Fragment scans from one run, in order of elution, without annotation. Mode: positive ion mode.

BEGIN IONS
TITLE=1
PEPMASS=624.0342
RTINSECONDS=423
393.970 4
413.976 3
415.972 2
455.986 3
475.992 3
477.989 5
540.004 15
558.015 5
622.028 100
624.030 3
END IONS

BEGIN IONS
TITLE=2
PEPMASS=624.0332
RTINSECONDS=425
393.969 2
455.987 2
475.991 3
477.990 5
540.004 15
558.014 5
622.029 100
624.031 2
END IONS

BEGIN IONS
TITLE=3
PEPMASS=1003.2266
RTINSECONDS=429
101.070 20
120.079 15
129.101 21
136.073 22
171.117 14
201.123 28
217.118 100
274.105 22
401.202 38
988.533 15
END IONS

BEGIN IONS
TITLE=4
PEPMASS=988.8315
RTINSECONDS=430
110.070 48
120.079 91
129.063 37
129.102 100
136.073 98
159.092 43
187.106 43
216.095 42
231.104 41
244.096 44
END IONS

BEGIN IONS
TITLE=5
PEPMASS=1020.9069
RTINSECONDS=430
120.080 57
129.103 40
136.074 53
159.089 100
185.126 50
201.125 59
215.139 44
216.139 38
752.385 37
833.485 36
END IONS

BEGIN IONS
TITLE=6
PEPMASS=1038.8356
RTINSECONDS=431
110.072 63
120.079 100
129.103 63
136.074 75
159.090 50
201.123 58
226.152 36
245.132 37
573.270 35
622.028 44
END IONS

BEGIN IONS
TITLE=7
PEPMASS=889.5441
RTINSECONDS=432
110.072 45
120.081 32
129.101 82
136.075 100
159.111 31
187.112 30
187.144 32
201.122 45
215.102 37
215.139 31
END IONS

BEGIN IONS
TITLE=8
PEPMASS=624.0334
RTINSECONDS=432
393.968 3
413.975 2
455.984 3
475.991 3
477.989 5
540.004 14
541.009 2
558.013 6
622.028 100
624.032 3
END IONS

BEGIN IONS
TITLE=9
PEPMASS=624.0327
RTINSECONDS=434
393.971 3
415.973 2
455.987 4
475.991 3
477.988 6
540.006 13
541.010 2
558.014 5
622.028 100
624.035 2
END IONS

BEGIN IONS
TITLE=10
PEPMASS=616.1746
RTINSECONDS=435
148.000 14
484.252 14
496.780 8
517.227 11
549.222 8
557.163 37
558.160 17
559.152 10
614.173 13
616.173 100
END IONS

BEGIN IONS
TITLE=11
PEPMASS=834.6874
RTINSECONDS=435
120.080 67
129.102 100
136.076 100
183.146 48
185.054 38
198.086 34
201.124 38
227.106 29
326.182 30
482.245 31
END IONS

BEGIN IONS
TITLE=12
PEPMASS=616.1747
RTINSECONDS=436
148.002 6
484.243 5
503.246 6
520.267 6
555.156 9
556.150 6
557.161 60
558.156 23
614.180 11
616.172 100
END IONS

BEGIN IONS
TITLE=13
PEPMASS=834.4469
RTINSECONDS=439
120.080 60
129.103 83
130.063 73
136.074 100
159.091 36
215.137 40
229.113 36
231.117 35
243.133 38
258.105 34
END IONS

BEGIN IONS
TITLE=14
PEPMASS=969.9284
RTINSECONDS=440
110.071 44
120.080 75
129.103 100
136.074 47
159.089 50
213.085 40
226.119 32
258.100 33
350.151 38
562.808 30
END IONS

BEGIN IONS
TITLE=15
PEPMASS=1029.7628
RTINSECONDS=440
120.081 67
129.101 46
136.079 32
159.092 100
172.112 27
215.134 43
297.156 26
544.258 30
816.218 28
857.437 29
END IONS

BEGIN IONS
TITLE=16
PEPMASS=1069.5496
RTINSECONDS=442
127.038 15
129.052 15
145.049 35
203.178 21
205.157 15
405.351 37
423.363 100
424.362 47
441.370 13
599.383 16
END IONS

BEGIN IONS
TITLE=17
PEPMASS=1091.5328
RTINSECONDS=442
101.069 28
110.072 37
120.076 38
129.102 32
136.074 26
138.053 30
183.149 38
185.127 27
204.085 44
1091.532 100
END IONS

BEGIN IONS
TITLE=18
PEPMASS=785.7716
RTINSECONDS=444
120.079 54
129.101 100
159.089 35
201.086 31
215.139 66
228.128 30
259.092 34
272.161 33
282.146 43
785.768 81
END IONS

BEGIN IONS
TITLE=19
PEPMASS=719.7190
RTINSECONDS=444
110.071 46
120.078 52
129.101 54
159.091 100
187.141 67
470.302 71
471.310 50
573.304 45
583.391 72
584.393 48
END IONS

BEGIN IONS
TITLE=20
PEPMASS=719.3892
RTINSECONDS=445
129.101 28
159.090 91
175.119 33
187.144 60
215.140 33
244.093 37
272.170 27
470.308 100
484.258 30
583.390 29
END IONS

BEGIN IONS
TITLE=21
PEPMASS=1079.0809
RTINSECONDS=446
120.078 54
129.101 100
159.092 63
187.147 43
204.086 57
215.137 45
470.311 68
502.266 39
583.325 56
583.393 51
END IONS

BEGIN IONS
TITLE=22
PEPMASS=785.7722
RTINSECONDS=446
110.069 31
120.080 62
129.102 100
136.075 57
137.079 27
159.089 39
186.120 29
187.106 31
300.160 39
785.782 43
END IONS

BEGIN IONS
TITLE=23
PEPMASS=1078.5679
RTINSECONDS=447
120.083 56
136.074 61
138.056 41
200.144 40
204.086 100
207.112 30
290.088 42
470.306 90
484.261 42
769.474 37
END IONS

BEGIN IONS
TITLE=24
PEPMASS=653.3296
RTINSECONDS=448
129.100 16
279.142 12
445.203 14
477.293 100
478.298 58
479.307 28
584.693 13
622.037 13
630.698 12
653.332 52
END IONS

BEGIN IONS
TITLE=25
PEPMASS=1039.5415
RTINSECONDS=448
120.082 19
129.101 33
138.054 18
145.049 24
200.140 20
204.087 20
405.348 32
423.361 100
424.364 38
567.400 18
END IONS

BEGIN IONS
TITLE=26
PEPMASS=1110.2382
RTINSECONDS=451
102.051 34
120.080 77
126.055 30
129.102 47
138.055 80
159.089 62
168.066 57
204.088 100
219.149 28
366.140 45
END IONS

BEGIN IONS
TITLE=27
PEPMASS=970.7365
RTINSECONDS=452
110.070 49
120.080 100
129.103 61
136.075 65
159.088 70
168.064 41
201.124 40
204.086 45
235.109 42
366.138 40
END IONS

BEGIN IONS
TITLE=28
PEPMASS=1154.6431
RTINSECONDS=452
120.080 100
129.103 41
138.055 83
168.065 75
186.076 41
204.085 81
290.088 56
332.193 50
366.139 53
989.568 49
END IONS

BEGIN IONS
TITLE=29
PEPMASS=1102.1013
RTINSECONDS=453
120.080 75
129.103 90
136.076 46
138.055 94
159.091 62
204.085 87
228.134 42
290.083 66
316.147 46
366.138 100
END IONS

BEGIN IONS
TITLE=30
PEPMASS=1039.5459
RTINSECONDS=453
120.081 50
126.053 64
129.101 100
138.052 80
168.064 42
186.077 66
201.121 41
204.085 70
290.087 50
423.361 63
END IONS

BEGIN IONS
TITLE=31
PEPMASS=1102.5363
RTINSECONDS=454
120.081 67
129.102 72
136.077 50
138.055 100
159.091 41
168.067 49
186.079 45
204.085 77
263.098 41
290.089 53
END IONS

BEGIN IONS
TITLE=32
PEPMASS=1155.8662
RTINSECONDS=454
120.081 44
126.057 27
129.102 46
136.076 41
138.054 63
168.068 37
201.123 33
204.086 100
290.086 28
366.143 48
END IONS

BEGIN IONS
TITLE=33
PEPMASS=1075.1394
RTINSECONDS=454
120.080 87
129.102 60
136.078 58
138.054 65
168.066 51
186.080 50
204.087 100
230.112 41
266.153 38
366.141 53
END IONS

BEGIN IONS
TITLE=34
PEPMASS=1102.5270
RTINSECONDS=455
120.081 58
129.101 67
138.054 89
173.125 47
183.152 55
204.088 100
290.086 48
315.181 35
366.141 48
622.025 39
END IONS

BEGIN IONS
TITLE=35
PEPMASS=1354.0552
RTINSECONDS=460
120.078 38
138.054 43
183.149 54
204.084 43
219.114 33
301.116 41
332.193 41
429.273 100
513.269 30
747.299 31
END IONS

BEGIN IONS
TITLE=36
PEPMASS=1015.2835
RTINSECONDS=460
120.083 64
129.102 60
136.074 44
159.088 52
168.066 57
183.144 45
186.077 55
204.084 100
211.141 53
366.138 61
END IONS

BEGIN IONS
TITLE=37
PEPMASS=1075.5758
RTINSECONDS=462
120.081 65
138.055 63
159.093 76
195.073 51
204.088 59
230.116 49
243.131 55
376.180 100
504.241 49
715.357 56
END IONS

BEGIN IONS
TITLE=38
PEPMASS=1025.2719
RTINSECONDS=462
120.080 41
130.064 41
136.077 73
138.055 100
168.064 55
185.092 38
186.077 40
188.101 44
204.086 75
219.109 34
END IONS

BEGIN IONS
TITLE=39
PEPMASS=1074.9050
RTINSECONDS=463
129.099 55
136.074 59
138.055 99
186.077 55
204.088 90
230.112 58
257.125 88
366.143 64
376.180 100
617.314 57
END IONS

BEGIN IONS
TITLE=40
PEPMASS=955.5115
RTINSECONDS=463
120.080 100
129.102 70
136.076 61
204.089 81
213.086 58
214.155 89
230.113 95
357.173 66
376.181 84
377.184 55
END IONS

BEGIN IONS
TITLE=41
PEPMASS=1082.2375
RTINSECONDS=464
101.072 27
120.081 28
129.104 65
136.073 38
138.055 70
144.069 28
168.064 53
204.086 100
332.195 34
673.236 26
END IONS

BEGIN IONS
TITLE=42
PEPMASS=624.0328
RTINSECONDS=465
393.969 3
413.979 2
455.987 2
475.993 3
477.988 5
540.004 12
541.005 2
558.018 3
622.029 100
624.033 3
END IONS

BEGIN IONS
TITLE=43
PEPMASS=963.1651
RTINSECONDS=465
110.070 47
120.079 100
129.103 70
136.075 49
159.088 48
201.122 54
204.083 52
241.083 33
290.085 34
327.206 35
END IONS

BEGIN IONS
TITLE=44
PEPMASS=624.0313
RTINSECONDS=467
393.970 2
455.990 3
475.993 3
477.989 4
540.005 14
558.016 5
622.029 100
624.031 3
END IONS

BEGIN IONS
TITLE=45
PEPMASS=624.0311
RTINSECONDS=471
393.971 4
415.972 3
455.986 3
475.994 5
477.990 8
540.006 14
541.008 2
558.016 5
622.028 100
624.033 3
END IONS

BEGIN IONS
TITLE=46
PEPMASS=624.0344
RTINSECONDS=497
393.971 2
413.978 2
415.972 2
455.984 3
475.992 3
477.988 5
540.005 11
558.015 5
622.029 100
624.034 3
END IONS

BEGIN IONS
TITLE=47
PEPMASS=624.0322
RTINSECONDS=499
393.971 2
413.975 2
455.987 2
475.991 4
477.988 6
540.005 14
541.008 2
558.014 4
622.029 100
624.034 2
END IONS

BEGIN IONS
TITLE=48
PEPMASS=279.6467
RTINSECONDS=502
104.106 21
118.919 17
124.999 64
136.931 34
162.945 50
166.062 39
180.956 21
181.024 17
184.073 100
240.100 51
END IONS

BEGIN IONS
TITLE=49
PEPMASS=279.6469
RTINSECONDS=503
104.107 18
112.991 18
118.920 24
125.000 67
136.931 25
162.946 39
166.062 18
180.958 17
184.072 100
240.099 34
END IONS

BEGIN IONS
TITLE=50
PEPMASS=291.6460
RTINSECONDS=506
104.107 35
124.998 60
154.941 30
162.946 97
163.010 23
180.955 35
181.026 24
184.073 100
198.969 26
240.100 30
END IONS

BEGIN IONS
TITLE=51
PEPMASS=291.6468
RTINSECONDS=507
104.106 41
124.999 28
136.929 36
154.942 20
162.945 61
163.014 19
166.062 30
180.957 28
184.072 100
240.098 47
END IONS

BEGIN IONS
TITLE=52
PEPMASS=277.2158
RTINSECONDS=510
104.106 31
112.991 25
118.920 25
124.999 17
136.929 29
154.940 13
162.947 33
180.957 16
184.073 100
192.957 25
END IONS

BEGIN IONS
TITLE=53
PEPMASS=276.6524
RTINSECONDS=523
104.106 67
112.990 37
118.921 40
136.930 45
139.029 32
162.945 79
184.073 100
198.965 35
228.980 28
240.105 31
END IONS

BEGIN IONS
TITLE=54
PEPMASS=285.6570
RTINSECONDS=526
104.107 26
112.991 40
136.930 66
154.939 40
162.946 57
172.950 22
180.956 50
184.073 100
192.954 30
210.967 23
END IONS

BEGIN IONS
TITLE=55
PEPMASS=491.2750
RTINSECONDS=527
98.987 22
124.998 22
149.136 24
155.013 69
184.072 100
246.103 21
313.273 23
337.272 40
471.192 26
478.310 21
END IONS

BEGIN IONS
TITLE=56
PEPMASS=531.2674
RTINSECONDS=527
104.110 21
176.990 57
184.074 36
195.003 100
269.036 33
337.272 43
439.230 29
457.225 12
478.321 12
531.265 78
END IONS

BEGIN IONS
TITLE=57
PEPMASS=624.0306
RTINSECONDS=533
393.972 3
415.973 2
455.990 2
475.994 3
477.989 5
540.004 11
558.018 3
622.028 100
624.035 2
END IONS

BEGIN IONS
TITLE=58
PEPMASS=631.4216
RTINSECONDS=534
317.178 57
318.179 14
335.188 100
336.191 21
338.188 3
339.191 5
351.182 3
353.199 47
354.205 12
595.402 6
END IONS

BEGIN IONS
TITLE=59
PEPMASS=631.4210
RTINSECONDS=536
104.113 7
317.177 63
318.179 20
335.189 100
336.191 29
337.102 7
353.198 55
354.205 10
414.177 6
536.218 6
END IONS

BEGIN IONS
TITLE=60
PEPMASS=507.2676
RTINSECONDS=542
125.001 20
176.990 50
184.072 77
195.002 100
270.040 19
313.272 61
314.286 21
337.267 20
415.214 22
507.267 78
END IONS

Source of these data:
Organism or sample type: Mus musculus
Mass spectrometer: maXis
Study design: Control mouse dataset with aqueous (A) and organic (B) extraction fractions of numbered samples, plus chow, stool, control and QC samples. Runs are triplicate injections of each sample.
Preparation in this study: Aqueous and organic extraction fractions; LC-MS on a Bruker maXis QTOF.
Extract: aqueous
Study: Mouse dataset
